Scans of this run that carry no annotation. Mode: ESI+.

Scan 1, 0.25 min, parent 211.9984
125.9895 100
163.0105 74
132.9876 69
167.0189 67
196.0466 67
143.9974 64
154.0314 63
164.0947 60
195.0679 58
106.0506 57
140.9852 54
184.9817 54
114.8924 52
122.0812 52
199.9848 52
210.1609 52
209.0516 49
110.0720 48

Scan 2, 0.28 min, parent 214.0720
152.0307 100
102.0901 74
149.0343 65
130.0483 64
189.0013 60
147.0367 55
197.0270 55
153.0600 54
173.0392 53
131.0055 52
153.0326 52
174.0511 52
174.9953 52
187.1209 52
175.0581 51
120.0843 49
136.0808 48
110.0742 47

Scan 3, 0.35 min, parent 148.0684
129.1131 100
130.0522 61
120.1069 57
130.0819 48
119.0160 36
128.0522 35
138.1174 34
97.0859 33
133.0337 32
143.1511 31
111.0473 30
115.0270 29
128.0229 28
104.0093 27
103.0576 26
110.9734 24
134.1194 23
124.1150 21

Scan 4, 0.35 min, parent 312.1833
132.1004 100
221.0322 73
131.0020 68
121.0370 62
238.0548 58
130.0504 57
94.1032 56
138.0543 56
132.0463 54
173.0157 54
269.1049 54
155.9791 50
237.1824 50
106.0487 49
161.0906 49
136.0793 47
203.0219 47
182.0856 45

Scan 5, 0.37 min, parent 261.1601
132.1025 100
130.0495 35
172.0188 27
145.0717 26
220.0903 23
99.0447 23
133.1025 21
173.0705 21
193.1024 21
219.0170 21
172.9946 20
232.9806 19
197.1331 19
97.1034 19
197.0772 17
210.0860 17
243.1342 17
239.0215 16

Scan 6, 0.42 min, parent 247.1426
184.0916 100
169.0853 37
115.1229 37
186.1175 36
232.0882 34
200.0664 33
229.0634 33
201.1121 31
172.9813 31
233.1293 31
209.0343 29
130.0504 28
160.0588 28
227.0858 28
230.0975 28
140.1123 26
206.0298 26
227.0018 26

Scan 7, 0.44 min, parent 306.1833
147.0758 100
175.0712 95
132.1030 48
219.1338 40
133.1039 20
134.0500 17
176.0727 17
218.0679 17
154.0585 16
289.1669 16
151.0451 16
174.1402 15
152.9613 15
288.1481 15
148.0803 14
228.0946 14
289.0721 14
113.0631 14

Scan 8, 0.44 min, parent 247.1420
144.0905 100
197.1106 94
227.1428 82
230.1072 78
110.0282 76
113.1076 72
119.0896 72
177.0329 72
104.9427 67
118.0858 67
75.0054 64
185.0873 64
188.1129 61
201.1149 61
211.1689 60
184.1355 58
229.1206 57
232.0815 57

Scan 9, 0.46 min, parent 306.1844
219.1354 100
288.1573 71
147.0757 61
175.0743 60
270.1428 49
132.1036 40
151.0990 40
155.9714 40
252.9911 38
262.1217 38
262.1862 37
304.6757 36
221.1425 36
82.9037 34
157.0594 33
157.0893 32
143.1197 32
100.9950 30

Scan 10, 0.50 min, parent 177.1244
175.1173 100
125.0099 60
129.1174 60
158.9581 54
159.0158 51
157.0444 50
120.1125 46
158.1167 45
133.1048 43
159.0795 43
137.9629 39
159.9733 39
123.0794 38
160.0816 38
142.1170 36
159.1036 33
158.0128 32
113.0695 28

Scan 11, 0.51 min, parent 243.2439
201.0839 100
140.1453 87
125.0566 84
201.0023 79
187.1098 77
201.1234 77
203.0954 77
227.1789 76
183.0731 74
179.0964 73
225.1826 73
189.1270 71
199.0853 71
159.9809 70
181.0458 70
204.9386 70
113.0610 67
199.9652 67

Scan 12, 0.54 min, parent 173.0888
116.0707 100
110.0067 96
155.1052 96
153.9820 90
146.1185 88
163.0588 88
171.1072 88
131.0691 80
128.9837 63
156.0459 45
155.1870 37
157.0319 27

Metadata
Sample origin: Homo sapiens
Instrument: maXis
Preparation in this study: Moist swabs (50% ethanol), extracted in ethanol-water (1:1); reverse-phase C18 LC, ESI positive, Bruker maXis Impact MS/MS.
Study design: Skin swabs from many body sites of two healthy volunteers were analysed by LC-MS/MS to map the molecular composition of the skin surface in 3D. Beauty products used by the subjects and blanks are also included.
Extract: ethanol-water (1:1)
Clinical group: healthy
Material: skin swab
Method: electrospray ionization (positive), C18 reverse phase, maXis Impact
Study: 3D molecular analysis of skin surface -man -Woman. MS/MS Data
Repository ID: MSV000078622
